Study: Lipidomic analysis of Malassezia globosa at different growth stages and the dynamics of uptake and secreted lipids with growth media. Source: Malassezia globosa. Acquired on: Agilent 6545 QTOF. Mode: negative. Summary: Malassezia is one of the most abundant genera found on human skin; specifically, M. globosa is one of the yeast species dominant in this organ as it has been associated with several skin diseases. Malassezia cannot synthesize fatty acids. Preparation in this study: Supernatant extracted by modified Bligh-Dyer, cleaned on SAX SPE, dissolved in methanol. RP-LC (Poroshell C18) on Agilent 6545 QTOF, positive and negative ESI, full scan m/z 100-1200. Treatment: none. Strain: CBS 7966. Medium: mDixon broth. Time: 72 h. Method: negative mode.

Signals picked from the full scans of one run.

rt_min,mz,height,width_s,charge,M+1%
21.02,1527.392,2.3e3,4,1,132
21.02,1484.386,1.4e3,4,1,87
21.02,1625.392,1.4e3,5,1,131
21.02,1641.390,1.1e3,4,1,99
21.02,1570.384,1.0e3,5,-,-
21.02,1585.378,1.7e3,4,1,86
21.02,530.321,1.4e3,29,-,-
21.03,340.204,1.1e3,10,-,-
21.03,1643.384,1.3e3,4,1,91
21.03,1613.387,1.0e3,6,-,-
21.04,157.012,1.4e3,4,-,-
21.04,321.211,9.7e2,8,-,-
21.04,113.003,1.6e3,2,-,-
21.06,335.013,9.3e2,26,-,-
21.06,205.052,9.2e2,6,-,-
21.08,203.016,1.5e3,10,-,-
21.08,443.320,9.9e2,9,-,-
21.09,558.331,9.9e2,31,-,-
21.09,415.314,1.1e3,4,-,-
21.09,118.001,1.0e3,9,-,-
21.10,516.325,1.8e3,38,-,-
21.10,429.304,1.1e3,20,-,-
21.11,399.312,1.0e3,14,-,-
21.13,315.077,1.4e3,6,-,-
21.13,490.315,1.2e3,6,-,-
21.13,206.015,1.0e3,7,-,-
21.13,149.009,2.3e3,5,-,-
21.13,983.207,1.7e3,5,-,-
21.14,461.330,1.1e3,8,-,-
21.14,981.709,9.4e2,4,2,138
21.14,1568.332,2.1e3,7,-,-
21.14,1758.418,1.3e3,4,-,-
21.14,1791.423,1.1e3,4,-,-
21.15,1717.424,1.5e3,5,1,144
21.15,1691.424,1.5e3,5,-,-
21.15,1734.418,1.0e3,4,1,115
21.15,1774.411,9.6e2,4,1,98
21.15,458.318,9.4e2,9,-,-
21.16,1453.338,2.2e3,6,-,-
21.16,371.067,1.6e3,6,-,-
21.16,983.707,1.5e3,5,2,73
21.16,756.628,1.1e3,3,-,-
21.16,175.874,9.9e2,4,-,-
21.16,255.234,9.4e2,3,-,-
21.17,1567.332,2.0e3,5,-,-
21.17,112.007,1.7e3,3,-,-
21.17,146.012,1.3e3,7,-,-
21.17,457.300,1.0e3,18,-,-
21.17,1572.330,9.2e2,4,1,82
21.18,298.048,1.1e3,4,-,-
21.18,186.957,9.6e2,9,-,-
21.19,559.328,9.8e2,17,-,-
21.20,116.928,1.5e3,5,-,-
21.20,204.018,1.4e3,4,-,-
21.21,148.008,1.0e3,6,-,-
21.21,142.925,9.7e2,3,-,-
21.22,157.013,1.6e3,3,-,-
21.22,490.317,1.1e3,4,-,-
21.23,312.173,1.0e3,5,-,-
21.23,503.324,9.9e2,4,-,-
21.23,557.368,9.9e2,13,-,-
21.24,102.005,1.1e3,10,-,-
21.24,133.009,1.4e3,3,-,-
21.25,235.023,9.3e2,8,-,-
21.26,163.004,1.2e3,3,-,-
21.26,607.461,9.3e2,16,-,-
21.27,825.630,1.3e3,41,-,-
21.28,460.315,1.8e3,4,-,-
21.29,1175.778,1.3e3,27,-,-
21.29,1175.782,1.1e3,8,-,-
21.29,490.314,9.3e2,2,-,-
21.30,257.937,9.6e2,5,-,-
21.31,203.016,1.1e3,10,-,-
21.32,265.149,1.5e3,24,-,-
21.32,559.315,1.0e3,12,-,-
21.33,201.056,1.4e3,6,-,-
21.33,246.066,9.5e2,1,-,-
21.34,415.321,2.0e3,4,-,-
21.34,415.307,1.3e3,7,-,-
21.34,813.601,1.3e3,12,-,-
21.34,261.004,1.2e3,6,-,-
21.34,428.272,1.1e3,4,-,-
21.34,487.363,1.1e3,4,-,-
21.34,412.311,1.0e3,5,-,-
21.34,313.219,9.5e2,5,-,-
21.35,1218.136,2.1e3,5,-,-
21.35,783.564,1.1e3,16,-,-
21.35,1576.175,1.1e3,5,1,84
21.35,1010.131,9.5e2,5,-,-
21.35,204.000,2.2e3,7,-,-
21.35,232.012,2.1e3,10,-,-
21.35,1784.180,1.8e3,5,1,99
21.35,1505.154,1.6e3,5,-,-
21.35,297.048,1.6e3,4,-,-
21.35,996.080,1.6e3,6,-,-
21.35,1559.122,1.4e3,5,1,127
21.35,1722.213,1.3e3,5,1,141
21.35,457.322,9.2e2,4,-,-
21.36,762.602,2.2e3,4,1,48
21.36,1278.104,2.0e3,5,1,104
21.36,458.313,1.8e3,5,-,-
21.36,474.316,1.8e3,6,-,-
21.36,1782.180,1.6e3,5,-,-
21.36,1277.102,1.5e3,6,-,-
21.36,191.000,1.5e3,4,-,-
21.36,202.999,1.3e3,9,-,-
21.37,274.061,1.0e3,3,-,-
21.37,1069.099,1.0e3,6,-,-
21.37,1634.146,9.5e2,4,1,106
21.37,1217.136,1.8e3,4,-,-
21.37,1219.135,1.7e3,6,1,86
21.37,456.303,1.7e3,4,-,-
21.37,290.055,1.5e3,6,-,-
21.37,1842.146,1.3e3,5,1,99
21.37,1445.188,1.3e3,6,1,51
21.37,509.316,1.1e3,4,-,-
21.37,1905.109,1.1e3,5,1,62
21.37,149.009,9.7e2,6,-,-
21.38,995.080,1.9e3,6,-,-
21.38,1783.180,1.7e3,6,-,-
21.38,997.079,1.7e3,6,1,65
21.38,472.317,1.6e3,7,-,-
21.38,416.326,1.6e3,6,-,-
21.38,313.079,1.6e3,7,1,35
21.38,413.309,1.5e3,5,-,-
21.38,275.057,1.3e3,6,-,-
21.38,444.321,1.2e3,3,-,-
21.38,1070.097,1.2e3,4,1,80
21.38,1787.175,9.8e2,5,-,-
21.38,205.053,9.3e2,16,-,-
21.38,186.007,2.1e3,7,-,-
21.38,446.320,1.4e3,9,-,-
21.38,144.052,1.2e3,4,-,-
21.38,1292.154,1.1e3,5,1,102
21.38,246.065,9.9e2,3,-,-
21.39,527.449,1.6e3,4,-,-
21.39,418.326,1.5e3,6,-,-
21.39,1281.099,1.4e3,6,-,-
21.39,104.021,1.4e3,3,-,-
21.39,399.312,1.0e3,5,-,-
21.39,218.053,2.2e3,7,-,-
21.39,291.051,1.8e3,5,-,-
21.39,115.001,1.7e3,9,-,-
21.39,461.326,1.3e3,5,-,-
21.39,414.311,9.3e2,7,-,-
21.41,105.017,2.0e3,7,-,-
21.42,128.001,1.2e3,4,-,-
21.44,157.012,1.5e3,11,-,-
21.46,340.204,9.6e2,7,-,-
21.52,128.999,1.5e3,14,-,-
21.52,415.308,1.6e3,3,-,-
21.52,206.013,9.5e2,5,-,-
21.54,501.307,1.0e3,11,-,-
21.54,559.321,9.6e2,10,1,49
21.55,415.317,1.5e3,5,-,-
21.57,1507.365,1.8e3,5,1,130
21.57,190.019,1.5e3,5,-,-
21.58,207.010,1.0e3,8,-,-
21.60,142.925,1.3e3,3,-,-
21.61,558.332,9.2e2,3,-,-
21.62,1660.399,1.2e3,4,-,-
21.62,1561.401,9.3e2,4,1,57
21.62,1602.411,2.2e3,5,1,118
21.62,1700.412,1.4e3,4,1,108
21.62,428.308,9.9e2,5,-,-
21.62,1688.400,9.5e2,5,1,119
21.63,1645.403,1.4e3,4,1,124
21.63,1657.400,1.1e3,4,1,94
21.63,1746.400,9.9e2,3,1,70
21.63,1661.401,9.8e2,6,1,77
21.63,490.320,9.7e2,12,-,-
21.64,1601.409,1.9e3,5,-,-
21.64,1703.409,1.2e3,4,1,70
21.65,257.937,1.3e3,4,-,-
21.66,104.001,1.1e3,7,-,-
21.67,225.026,1.0e3,5,-,-
21.68,1019.218,1.9e3,5,2,123
21.68,241.057,1.8e3,5,-,-
21.68,429.303,1.4e3,4,-,-
21.68,1791.439,1.1e3,5,1,153
21.69,1765.442,1.4e3,4,1,146
21.69,1832.437,1.3e3,5,-,-
21.69,115.001,9.9e2,8,-,-
21.69,224.029,1.5e3,4,-,-
21.70,1021.714,1.3e3,4,2,72
21.70,248.960,1.1e3,5,-,-
21.70,1809.433,9.2e2,5,-,-
21.70,1018.715,1.3e3,4,-,-
21.71,446.318,9.8e2,13,-,-
21.71,162.007,9.5e2,4,-,-
21.72,163.003,1.1e3,13,-,-
21.72,102.005,1.1e3,4,-,-
21.73,202.019,1.1e3,2,-,-
21.74,157.013,1.2e3,16,-,-
21.74,413.310,9.2e2,10,-,-
21.75,462.314,1.1e3,23,-,-
21.75,415.306,1.0e3,2,-,-
21.76,218.928,1.3e3,5,-,-
21.76,501.307,1.3e3,9,-,-
21.78,513.328,9.3e2,16,-,-
